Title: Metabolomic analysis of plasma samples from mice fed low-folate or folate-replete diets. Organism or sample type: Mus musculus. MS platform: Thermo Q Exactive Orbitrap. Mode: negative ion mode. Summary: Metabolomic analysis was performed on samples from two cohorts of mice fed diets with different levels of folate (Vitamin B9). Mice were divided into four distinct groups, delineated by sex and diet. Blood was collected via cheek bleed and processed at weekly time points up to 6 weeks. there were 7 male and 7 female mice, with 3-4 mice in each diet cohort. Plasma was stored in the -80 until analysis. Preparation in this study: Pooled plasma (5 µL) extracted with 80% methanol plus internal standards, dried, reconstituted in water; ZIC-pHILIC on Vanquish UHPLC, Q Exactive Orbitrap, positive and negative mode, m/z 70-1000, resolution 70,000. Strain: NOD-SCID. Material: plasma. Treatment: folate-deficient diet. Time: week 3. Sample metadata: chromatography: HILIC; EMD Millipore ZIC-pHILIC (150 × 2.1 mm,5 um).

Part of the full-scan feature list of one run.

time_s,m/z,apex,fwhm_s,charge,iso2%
112,952.576,2.6e5,13,-,-
112,270.172,2.3e5,10,-,-
112,363.255,2.2e5,11,-,-
112,227.166,2.1e5,11,-,-
112,436.284,1.8e5,13,-,-
112,407.281,1.7e5,14,-,-
112,315.197,1.6e5,10,-,-
112,78.959,1.4e5,29,-,-
113,243.197,4.7e5,15,-,-
113,251.166,3.3e5,9,-,-
113,211.134,3.1e5,11,-,-
113,226.182,2.5e5,22,-,-
113,930.588,2.4e5,17,-,-
113,465.283,2.3e5,18,-,-
113,956.606,2.1e5,16,-,-
113,929.577,1.9e5,13,-,-
113,328.163,1.9e5,14,-,-
113,287.223,1.5e5,7,-,-
113,78.958,1.4e5,18,-,-
113,219.140,1.2e5,8,-,-
113,554.348,1.2e5,15,-,-
114,407.221,4.9e5,18,-,-
114,187.134,4.7e5,10,-,-
114,180.019,4.7e5,23,-,-
114,578.312,4.0e5,18,-,-
114,98.398,1.8e5,9,-,-
114,327.255,1.7e5,10,-,-
114,167.038,1.7e5,5,-,-
114,125.001,1.7e5,22,-,-
114,564.333,1.7e5,16,-,-
114,598.317,1.5e5,13,-,-
114,423.253,1.0e5,12,-,-
114,109.976,9.6e4,16,-,-
116,149.010,4.1e5,6,-,-
116,555.316,4.0e5,21,-,-
116,337.239,3.9e5,14,-,-
116,468.250,3.5e5,22,-,-
116,179.092,3.3e5,8,-,-
116,543.330,3.2e5,17,-,-
116,228.161,2.4e5,8,-,-
116,431.221,1.9e5,16,-,-
116,429.196,1.8e5,8,-,-
116,611.380,1.7e5,26,-,-
116,504.309,1.6e5,18,-,-
116,181.124,1.5e5,22,-,-
116,341.271,1.4e5,7,-,-
117,149.097,3.3e5,10,-,-
117,262.145,2.8e5,6,-,-
117,166.041,2.3e5,9,-,-
117,340.191,2.2e5,15,-,-
117,347.154,1.8e5,18,-,-
117,455.220,1.7e5,17,-,-
117,523.361,1.7e5,30,-,-
117,953.579,1.7e5,13,-,-
118,928.574,3.4e5,15,-,-
118,275.187,2.8e5,7,-,-
118,449.328,2.8e5,14,-,-
118,410.202,1.4e5,7,-,-
118,542.347,1.3e5,10,-,-
118,149.134,1.1e5,5,-,-
118,545.385,1.0e5,5,-,-
119,231.161,4.7e5,8,-,-
119,325.239,4.4e5,10,1,-
119,121.102,3.1e5,7,-,-
119,581.397,2.3e5,21,-,-
119,904.575,2.1e5,15,-,-
119,365.141,1.9e5,14,-,-
119,347.224,1.9e5,18,-,-
119,90.954,1.8e5,18,-,-
119,94.069,1.7e5,6,-,-
119,369.157,1.6e5,7,-,-
119,272.187,1.6e5,7,-,-
119,379.235,1.4e5,8,-,-
120,221.082,4.7e5,7,-,-
120,512.269,2.8e5,15,-,-
120,224.130,2.6e5,8,-,-
120,156.116,2.5e5,8,-,-
120,323.162,2.4e5,6,-,-
120,355.250,2.2e5,12,-,-
120,321.208,2.1e5,10,-,-
120,333.208,2.0e5,14,-,-
120,177.092,1.9e5,12,-,-
120,381.205,1.9e5,14,-,-
120,345.157,1.8e5,7,-,-
120,239.141,1.6e5,251,-,-
120,379.142,1.3e5,15,-,-
120,351.219,1.1e5,18,-,-
120,673.486,1.1e5,15,-,-
120,211.098,8.4e4,7,-,-
121,281.268,4.3e5,7,-,-
121,384.186,4.1e5,8,1,-
121,187.089,3.4e5,13,-,-
121,162.116,3.3e5,9,-,-
121,528.294,2.5e5,14,-,-
121,203.129,2.2e5,7,-,-
121,256.192,2.1e5,8,-,-
121,323.224,1.9e5,20,-,-
121,680.389,1.3e5,14,-,-
121,370.219,1.3e5,14,-,-
121,214.182,1.2e5,7,-,-
121,341.234,1.1e5,14,-,-
121,343.192,1.1e5,15,-,-
121,723.500,8.3e4,15,-,-
121,106.041,8.2e4,8,-,-
122,114.936,3.2e5,157,-,-
122,277.145,1.8e5,30,-,-
122,784.592,1.3e5,9,-,-
122,583.258,1.2e5,9,-,-
122,236.106,1.1e5,117,-,-
122,278.728,9.6e4,9,-,-
124,154.100,4.3e5,7,-,-
124,425.232,2.1e5,14,-,-
124,125.900,1.7e5,27,-,-
124,741.447,1.4e5,14,-,-
125,213.093,4.6e5,7,-,-
125,361.203,4.0e5,10,-,-
125,321.193,3.3e5,8,-,-
125,281.269,2.7e5,9,-,-
125,225.150,2.1e5,10,-,-
125,239.129,1.8e5,5,-,-
125,243.174,1.4e5,7,-,-
125,299.224,1.4e5,8,-,-
126,405.266,5.1e5,12,-,-
126,271.086,3.2e5,7,-,-
126,209.130,1.4e5,6,-,-
126,313.203,1.4e5,15,-,-
126,329.144,1.2e5,6,-,-
126,250.055,1.1e5,5,-,-
126,382.170,9.0e4,6,-,-
127,148.100,3.5e5,7,-,-
127,307.192,3.4e5,9,-,-
127,238.109,2.9e5,91,-,-
127,313.120,2.4e5,7,-,-
127,204.982,1.4e5,7,-,-
127,94.069,1.4e5,12,-,-
127,339.219,1.2e5,10,-,-
127,239.202,1.2e5,6,-,-
127,873.676,1.1e5,40,-,-
128,142.100,4.5e5,6,-,-
128,335.224,3.5e5,6,-,-
128,415.198,3.2e5,7,-,-
128,331.192,2.4e5,9,-,-
128,147.092,2.3e5,7,-,-
128,173.119,2.3e5,7,-,-
128,245.140,2.1e5,6,-,-
128,344.209,1.5e5,6,-,-
128,263.202,1.3e5,6,-,-
128,323.187,1.1e5,13,-,-
128,167.039,1.1e5,7,-,-
128,197.119,8.1e4,8,-,-
128,154.602,7.4e4,8,-,-
128,616.473,6.7e4,13,-,-
129,249.186,4.2e5,8,-,-
129,295.156,3.2e5,10,-,-
129,186.114,2.3e5,5,-,-
129,212.130,2.3e5,5,-,-
129,299.187,2.3e5,14,-,-
129,380.258,2.2e5,8,-,-
129,311.187,2.2e5,8,-,-
129,246.114,1.9e5,5,-,-
129,356.155,1.7e5,5,-,-
129,325.203,1.6e5,8,-,-
129,153.092,1.5e5,17,-,-
129,327.219,1.5e5,7,-,-
129,196.098,1.4e5,9,-,-
129,305.176,1.3e5,6,-,-
129,199.134,1.3e5,12,-,-
129,199.098,1.1e5,13,-,-
129,181.087,8.7e4,7,-,-
131,134.085,5.0e5,3,-,-
131,237.187,4.9e5,6,-,-
131,267.124,4.8e5,3,-,-
131,127.077,4.1e5,6,-,-
131,153.020,3.9e5,8,-,-
131,297.171,3.9e5,6,-,-
131,188.039,3.9e5,5,-,-
131,258.172,3.4e5,9,-,-
131,246.099,3.2e5,5,-,-
131,183.103,3.2e5,6,-,-
131,185.028,3.1e5,12,-,-
131,256.156,2.9e5,5,-,-
131,363.219,2.7e5,14,-,-
131,163.077,2.6e5,6,-,-
131,140.085,2.3e5,5,-,-
131,279.161,2.3e5,5,-,-
131,99.009,2.2e5,6,-,-
131,179.035,2.1e5,5,-,-
131,242.141,2.1e5,8,-,-
131,295.123,2.0e5,6,-,-
131,145.087,2.0e5,5,-,-
131,273.171,2.0e5,7,-,-
131,376.227,1.9e5,7,-,-
131,337.134,1.9e5,7,-,-
131,285.171,1.8e5,6,-,-
131,265.120,1.6e5,5,-,-
131,169.087,1.6e5,16,-,-
131,353.234,1.6e5,20,-,-
131,175.098,1.5e5,7,-,-
131,307.156,1.4e5,5,-,-
131,341.198,1.4e5,6,-,-
